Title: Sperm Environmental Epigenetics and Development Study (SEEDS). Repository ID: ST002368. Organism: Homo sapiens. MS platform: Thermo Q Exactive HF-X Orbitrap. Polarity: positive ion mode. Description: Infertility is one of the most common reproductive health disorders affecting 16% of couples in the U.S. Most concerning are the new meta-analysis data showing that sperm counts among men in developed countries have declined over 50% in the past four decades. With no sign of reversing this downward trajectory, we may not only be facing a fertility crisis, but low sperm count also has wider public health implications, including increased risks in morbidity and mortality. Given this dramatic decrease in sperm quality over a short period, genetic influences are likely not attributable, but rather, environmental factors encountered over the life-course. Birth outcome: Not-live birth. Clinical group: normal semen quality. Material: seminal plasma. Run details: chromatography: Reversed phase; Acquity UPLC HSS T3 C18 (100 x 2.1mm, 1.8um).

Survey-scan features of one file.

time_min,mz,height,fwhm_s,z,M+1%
1.49,215.139,1.2e6,11,-,-
1.49,433.204,1.1e6,5,-,-
1.49,125.961,1.0e6,6,-,-
1.49,130.982,1.0e6,15,-,-
1.49,105.935,6.6e5,6,-,-
1.49,105.003,6.2e5,10,-,-
1.50,332.121,2.0e7,4,-,-
1.50,102.970,1.5e7,9,-,-
1.50,147.076,1.1e7,5,-,-
1.50,150.969,1.0e7,9,-,-
1.50,120.981,9.3e6,9,-,-
1.50,132.958,9.0e6,9,-,-
1.50,136.953,9.0e6,9,-,-
1.50,163.977,8.7e6,9,-,-
1.50,91.054,8.4e6,5,-,-
1.50,149.961,6.9e6,9,-,-
1.50,229.155,6.3e6,28,-,-
1.50,118.943,5.9e6,11,-,-
1.50,297.082,5.7e6,156,-,-
1.50,116.986,4.1e6,9,-,-
1.50,159.013,3.6e6,9,-,-
1.50,119.049,3.3e6,5,-,-
1.50,104.963,2.6e6,18,-,-
1.50,167.972,2.3e6,8,-,-
1.50,148.976,2.3e6,8,-,-
1.50,181.987,2.0e6,12,-,-
1.50,182.117,1.9e6,25,-,-
1.50,115.039,1.9e6,11,-,-
1.50,294.117,1.9e6,4,-,-
1.50,177.956,1.6e6,10,-,-
1.50,164.948,1.6e6,10,-,-
1.50,224.067,1.6e6,36,-,-
1.50,173.029,1.6e6,10,-,-
1.50,191.972,1.5e6,11,-,-
1.50,130.965,1.5e6,8,-,-
1.50,108.958,1.4e6,7,-,-
1.50,122.974,1.3e6,17,-,-
1.50,298.082,1.3e6,76,-,-
1.50,111.023,1.2e6,24,-,-
1.50,178.655,1.2e6,12,-,-
1.50,113.023,1.1e6,12,-,-
1.50,123.945,1.1e6,9,-,-
1.50,199.108,1.0e6,11,-,-
1.50,152.969,1.0e6,10,-,-
1.50,178.964,1.0e6,7,-,-
1.50,176.984,9.5e5,8,-,-
1.50,160.133,8.5e5,9,-,-
1.50,107.950,6.8e5,13,-,-
1.50,125.039,6.3e5,13,-,-
1.50,129.066,6.0e5,7,-,-
1.50,161.981,6.0e5,6,-,-
1.50,139.018,6.0e5,6,-,-
1.50,83.022,5.9e5,10,-,-
1.53,110.035,1.7e7,5,-,-
1.53,128.046,9.4e6,4,-,-
1.53,190.071,2.4e6,5,-,-
1.53,225.060,2.1e6,184,-,-
1.53,152.071,1.5e6,7,-,-
1.53,142.061,1.3e6,6,-,-
1.53,202.119,8.6e5,12,-,-
1.53,161.973,8.0e5,9,-,-
1.55,262.128,2.2e6,6,-,-
1.55,112.087,8.2e5,59,-,-
1.56,77.039,8.5e6,3,-,-
1.56,180.102,8.3e6,4,-,-
1.56,181.134,2.7e6,4,-,-
1.56,134.060,1.4e6,7,-,-
1.56,94.065,1.1e6,10,-,-
1.56,100.933,8.2e5,4,-,-
1.58,109.065,1.9e7,8,1,11
1.58,266.796,1.4e7,4,-,-
1.58,200.128,1.3e7,3,-,-
1.58,399.690,1.3e7,4,2,40
1.58,361.139,5.6e6,5,1,33
1.58,94.041,5.2e6,5,-,-
1.58,120.057,4.9e6,5,-,-
1.58,417.074,4.3e6,5,-,-
1.58,135.068,4.1e6,5,-,-
1.58,108.081,3.8e6,5,-,-
1.58,117.057,3.5e6,8,-,-
1.58,260.793,3.0e6,4,-,-
1.58,81.070,2.8e6,30,-,-
1.58,93.070,2.7e6,5,-,-
1.58,164.071,2.6e6,5,-,-
1.58,403.171,1.8e6,7,-,-
1.58,597.140,1.8e6,4,-,-
1.58,89.039,1.5e6,5,-,-
1.58,392.127,1.3e6,10,-,-
1.58,102.046,1.2e6,3,-,-
1.58,281.051,1.1e6,128,-,-
1.60,182.097,1.8e7,5,1,11
1.60,181.074,5.6e6,5,-,-
1.60,182.700,5.5e6,4,-,-
1.60,729.328,5.0e6,6,1,48
1.60,246.145,3.3e6,5,-,-
1.60,401.102,3.3e6,4,-,-
1.60,266.033,3.3e6,7,-,-
1.60,282.006,2.8e6,6,-,-
1.60,123.047,2.6e6,7,-,-
1.60,80.049,7.7e5,18,-,-
1.62,181.928,4.0e6,7,-,-
1.62,123.055,9.0e5,16,-,-
1.64,203.223,6.7e6,11,-,-
1.64,239.100,5.8e6,9,-,-
1.64,554.209,4.5e6,5,-,-
1.64,290.160,4.2e6,5,-,-
1.64,225.043,2.0e6,70,-,-
1.64,384.141,1.2e6,10,-,-
1.64,217.106,9.8e5,6,-,-
1.64,112.112,8.7e5,14,-,-
1.64,162.076,7.9e5,13,-,-
1.64,375.151,7.6e5,5,-,-
1.64,226.045,6.5e5,4,-,-
1.64,113.019,6.3e5,27,-,-
1.64,172.097,5.9e5,5,-,-
1.66,150.969,1.2e7,8,-,-
1.66,120.981,1.1e7,6,-,-
1.66,132.958,1.0e7,9,-,-
1.66,136.953,1.0e7,6,-,-
1.66,163.977,9.1e6,8,-,-
1.66,84.960,8.4e6,9,-,-
1.66,149.961,7.5e6,8,-,-
1.66,241.155,7.2e6,37,-,-
1.66,118.943,6.5e6,8,-,-
1.66,191.055,4.6e6,5,-,-
1.66,159.013,4.2e6,6,-,-
1.66,98.984,4.2e6,6,-,-
1.66,143.034,4.1e6,9,-,-
1.66,90.948,3.9e6,8,-,-
1.66,164.985,3.3e6,5,-,-
1.66,134.997,3.2e6,6,-,-
1.66,203.053,3.0e6,6,-,-
1.66,129.018,3.0e6,6,-,-
1.66,148.976,2.8e6,5,-,-
1.66,167.972,2.7e6,8,-,-
1.66,144.998,2.7e6,10,-,-
1.66,172.993,2.1e6,6,-,-
1.66,254.785,1.9e6,8,-,-
1.66,164.948,1.7e6,6,-,-
1.66,177.956,1.6e6,6,-,-
1.66,102.115,1.6e6,8,-,-
1.66,173.029,1.5e6,6,-,-
1.66,191.972,1.4e6,5,-,-
1.66,108.958,1.4e6,8,-,-
1.66,187.008,1.3e6,5,-,-
1.66,123.945,1.3e6,6,-,-
1.66,135.945,1.2e6,8,-,-
1.66,147.029,1.1e6,5,-,-
1.66,149.003,1.1e6,17,-,-
1.66,178.964,1.1e6,6,-,-
1.66,125.961,9.9e5,6,-,-
1.66,130.982,9.8e5,6,-,-
1.66,124.039,9.3e5,5,-,-
1.66,119.126,9.2e5,28,-,-
1.66,97.008,8.6e5,6,-,-
1.66,105.003,7.3e5,5,-,-
1.66,161.973,7.3e5,5,-,-
1.66,146.938,7.0e5,8,-,-
1.66,107.950,6.7e5,5,-,-
1.66,105.935,6.5e5,5,-,-
1.66,161.981,6.3e5,5,-,-
1.66,138.991,6.0e5,5,-,-
1.69,344.134,1.1e7,9,1,16
1.69,215.016,7.7e6,7,-,-
1.69,322.077,7.4e6,5,-,-
1.69,244.079,7.1e6,6,-,-
1.69,326.123,3.4e6,9,-,-
1.69,213.037,2.8e6,7,-,-
1.69,284.074,1.5e6,10,-,-
1.69,381.674,1.0e6,10,-,-
1.69,152.969,1.0e6,5,-,-
1.69,129.055,9.8e5,55,-,-
1.69,75.044,6.1e5,102,-,-
1.70,344.059,4.6e6,10,-,-
1.70,345.002,3.9e6,5,-,-
1.70,329.029,3.5e6,5,-,-
1.70,343.994,2.9e6,5,-,-
1.70,201.131,2.2e6,10,-,-
1.70,376.158,1.8e6,9,-,-
1.70,192.102,1.6e6,5,-,-
1.70,129.139,1.5e6,16,-,-
1.70,261.088,9.5e5,7,-,-
1.70,280.092,6.0e5,9,-,-
1.72,230.186,2.4e7,4,-,-
1.72,115.039,2.3e7,5,-,-
1.72,86.096,2.1e7,7,-,-
1.72,443.206,1.9e7,5,2,38
1.72,386.085,1.9e7,4,-,-
1.72,114.032,1.3e7,5,-,-
1.72,511.129,1.3e7,4,1,19
1.72,373.135,1.2e7,10,1,15
1.72,264.050,1.2e7,5,2,21
1.72,360.200,1.2e7,4,-,-
1.72,123.044,1.1e7,11,-,-
1.72,133.050,8.7e6,5,-,-
1.72,97.028,8.7e6,5,-,-
1.72,542.058,8.6e6,5,-,-
1.72,95.024,7.0e6,5,-,-
1.72,543.066,6.6e6,5,-,-
1.72,395.117,6.2e6,6,-,-
1.72,295.807,4.8e6,7,-,-
1.72,283.033,2.6e6,5,-,-
1.72,284.113,1.6e6,5,-,-
1.72,249.054,7.5e5,9,-,-
1.75,288.203,2.2e7,5,-,-
1.75,182.067,1.7e7,4,-,-
1.75,376.171,1.5e7,4,-,-
1.75,247.129,4.4e6,4,-,-
1.75,546.288,4.3e6,4,-,-
1.75,273.648,3.7e6,9,-,-
1.75,229.118,3.6e6,4,-,-
1.75,262.128,2.6e6,6,-,-
1.77,132.093,1.7e7,4,-,-
1.77,86.098,1.5e7,4,-,-
1.77,263.196,1.4e7,4,1,13
1.77,134.108,1.3e7,5,1,15
1.77,132.092,1.2e7,6,-,-
1.77,87.094,6.7e6,5,-,-
1.77,86.092,6.3e6,8,-,-
1.77,115.075,6.1e6,6,-,-
1.77,86.099,6.0e6,4,-,-
1.77,86.091,3.8e6,4,-,-
1.77,470.186,3.2e6,4,-,-
1.77,86.082,3.0e6,4,-,-
1.77,233.113,2.8e6,5,-,-
1.77,88.103,2.5e6,5,-,-
1.77,86.100,2.4e6,5,-,-
1.77,213.123,2.1e6,22,-,-
1.77,114.091,1.8e6,9,-,-
1.77,314.123,1.4e6,6,-,-
1.77,97.065,1.1e6,6,-,-
1.77,242.158,1.1e6,22,-,-
1.77,239.139,9.1e5,5,-,-
1.77,129.074,6.9e5,13,-,-
1.77,129.066,6.3e5,18,-,-
1.77,216.020,5.9e5,15,-,-
1.79,453.171,2.1e6,5,-,-
1.81,132.113,6.8e6,6,-,-
1.81,157.013,6.3e6,8,-,-
1.81,448.204,4.2e6,8,1,20
1.81,135.011,3.7e6,7,-,-
1.81,86.102,2.5e6,13,-,-
1.81,274.149,7.1e5,6,-,-
1.83,172.133,1.1e6,11,-,-
1.85,118.123,9.3e6,7,-,-
1.85,111.008,7.9e6,5,-,-
1.85,120.981,6.7e6,7,-,-
1.85,132.066,4.4e6,5,-,-
1.85,98.984,3.6e6,7,-,-
1.85,331.161,3.3e6,5,-,-
1.85,307.083,2.4e6,10,2,22
1.85,274.948,1.7e6,7,-,-
1.85,148.976,1.6e6,10,-,-
1.85,175.024,1.3e6,5,-,-
1.85,189.039,1.3e6,7,-,-
1.85,99.044,1.3e6,10,-,-
1.85,315.646,1.2e6,13,-,-
1.85,171.029,9.9e5,7,-,-
1.85,339.650,8.3e5,7,-,-
1.85,248.992,6.3e5,8,-,-
1.88,377.926,2.3e7,4,2,32
1.88,378.177,1.4e7,4,-,-
1.88,197.006,9.6e6,7,-,-
1.88,262.091,8.1e6,5,-,-
1.88,503.566,5.6e6,4,3,91
1.88,434.201,5.6e6,4,-,-
1.88,359.156,1.9e6,8,-,-
1.88,230.981,1.3e6,9,-,-
1.88,473.715,6.1e5,9,-,-
1.90,488.235,5.4e6,11,1,23
1.90,132.484,3.6e6,10,-,-
1.90,131.721,3.5e6,11,-,-
1.90,218.988,2.4e6,4,-,-
1.90,177.066,2.1e6,5,-,-
1.90,173.079,1.5e6,8,-,-
1.90,366.116,8.9e5,12,-,-
1.90,137.046,7.9e5,10,-,-
1.92,263.196,1.9e7,5,1,14
1.92,166.072,6.8e6,8,-,-
1.92,87.094,4.6e6,8,-,-
1.92,432.238,3.0e6,5,-,-
1.92,75.032,2.7e6,9,-,-
1.92,204.063,2.6e6,8,-,-
1.92,317.116,2.5e6,6,-,-
1.92,285.178,2.1e6,5,-,-
1.92,73.029,1.6e6,8,-,-
1.92,158.118,1.5e6,9,-,-
1.92,205.064,1.5e6,5,-,-
1.92,199.083,1.2e6,30,-,-
1.92,236.998,8.6e5,6,-,-
1.92,353.192,6.5e5,10,-,-
1.92,192.134,6.4e5,10,-,-
1.94,244.079,8.1e6,12,-,-
1.94,232.027,2.0e6,9,-,-
1.94,221.065,1.5e6,11,-,-
1.94,339.098,1.3e6,8,-,-
1.94,184.133,1.2e6,6,-,-
1.96,133.099,2.3e7,9,1,7
1.96,176.066,7.4e6,6,-,-
1.96,86.098,6.1e6,8,-,-
1.96,203.053,3.6e6,26,-,-
1.96,216.054,2.4e6,8,-,-
1.96,316.137,2.0e6,8,-,-
1.96,86.103,1.4e6,8,-,-
1.96,204.226,8.0e5,28,-,-
1.96,125.071,6.1e5,72,-,-
1.98,132.130,3.2e6,5,-,-
2.00,102.970,1.3e7,7,-,-
2.00,186.076,2.0e6,68,-,-
2.00,88.039,1.1e6,109,-,-
2.03,344.134,5.7e6,6,-,-
2.03,230.114,4.8e6,7,-,-
2.03,231.098,2.9e6,6,-,-
2.03,338.169,2.2e6,9,2,32
2.03,158.081,1.5e6,6,-,-
2.03,183.091,1.4e6,7,-,-
2.03,253.079,9.0e5,6,-,-
2.03,365.174,7.4e5,10,-,-
2.06,350.841,1.6e7,8,3,52
2.06,118.123,1.3e7,7,-,-
2.06,127.037,1.1e7,6,-,-
2.06,150.969,1.1e7,9,-,-
2.06,136.953,1.0e7,9,-,-
2.06,163.977,8.8e6,9,-,-
2.06,149.961,8.0e6,9,-,-
2.06,204.979,5.7e6,6,-,-
2.06,189.007,5.2e6,6,-,-
2.06,87.044,3.5e6,6,-,-
2.06,314.123,3.4e6,9,1,12
2.06,259.092,3.0e6,7,-,-
2.06,105.055,2.5e6,6,-,-
2.06,525.758,2.0e6,7,2,48
2.06,129.018,1.9e6,46,-,-
2.06,207.018,1.5e6,6,-,-
2.06,296.113,1.1e6,9,-,-
2.06,221.982,9.4e5,6,-,-
2.06,188.116,9.2e5,6,-,-
2.06,281.074,9.2e5,7,-,-
2.06,147.029,7.4e5,45,-,-
2.06,174.578,6.3e5,6,-,-
2.06,179.023,6.2e5,79,-,-
2.06,162.991,6.0e5,9,-,-
2.08,257.635,1.1e7,8,2,15
2.08,132.958,9.9e6,9,-,-
2.08,84.960,9.3e6,9,-,-
2.08,98.984,4.1e6,42,-,-
2.08,229.124,3.0e6,8,2,21
2.08,140.068,2.8e6,14,-,-
2.08,248.629,2.5e6,6,-,-
2.08,86.060,2.3e6,9,-,-
2.08,329.146,2.3e6,6,-,-
2.08,532.273,2.2e6,8,1,19
2.08,304.162,1.1e6,8,-,-
2.08,124.037,1.0e6,35,-,-
2.08,108.042,9.0e5,8,-,-
2.08,351.128,9.0e5,6,-,-
2.08,113.023,7.9e5,27,-,-
2.08,367.209,7.7e5,6,-,-
2.11,144.998,2.8e6,45,-,-
2.11,101.096,2.4e6,62,-,-
2.11,143.034,2.4e6,6,-,-
2.11,180.102,7.0e5,7,-,-
2.11,146.053,6.0e5,48,-,-
2.11,291.951,5.9e5,47,-,-
2.13,127.039,3.8e6,13,-,-
2.13,258.133,2.3e6,10,1,13
2.13,115.039,1.5e6,28,-,-
2.13,204.123,1.3e6,9,-,-
2.13,167.032,1.2e6,6,-,-
2.13,415.943,1.1e6,7,-,-
2.13,415.692,1.0e6,9,2,49
2.13,186.149,1.0e6,13,-,-
2.13,153.956,9.5e5,25,-,-
2.13,190.964,6.9e5,76,-,-
2.15,294.155,1.8e7,12,1,13
2.15,102.970,1.7e7,15,-,-
2.15,193.068,1.7e7,4,-,-
2.15,120.981,1.2e7,18,-,-
2.15,238.093,9.4e6,6,-,-
2.15,91.039,5.0e6,24,-,-
2.15,240.121,3.3e6,7,-,-
2.15,167.972,3.0e6,44,-,-
2.15,138.055,1.8e6,12,-,-
2.15,108.958,1.7e6,37,-,-
2.15,161.012,1.6e6,40,-,-
2.15,372.944,1.6e6,9,-,-
2.15,337.493,1.4e6,6,3,32
2.15,123.946,1.4e6,37,-,-
2.15,227.938,1.3e6,42,-,-
2.15,373.195,1.2e6,7,-,-
2.15,130.982,1.1e6,19,-,-
2.15,113.019,7.4e5,79,-,-
2.15,213.923,6.9e5,24,-,-
2.15,227.022,6.4e5,74,-,-
2.15,230.139,5.9e5,18,-,-
2.18,132.958,1.1e7,10,-,-
2.18,85.028,1.1e7,6,1,4
2.18,163.977,1.0e7,12,-,-
2.18,84.960,9.6e6,10,-,-
2.18,149.961,8.4e6,38,-,-
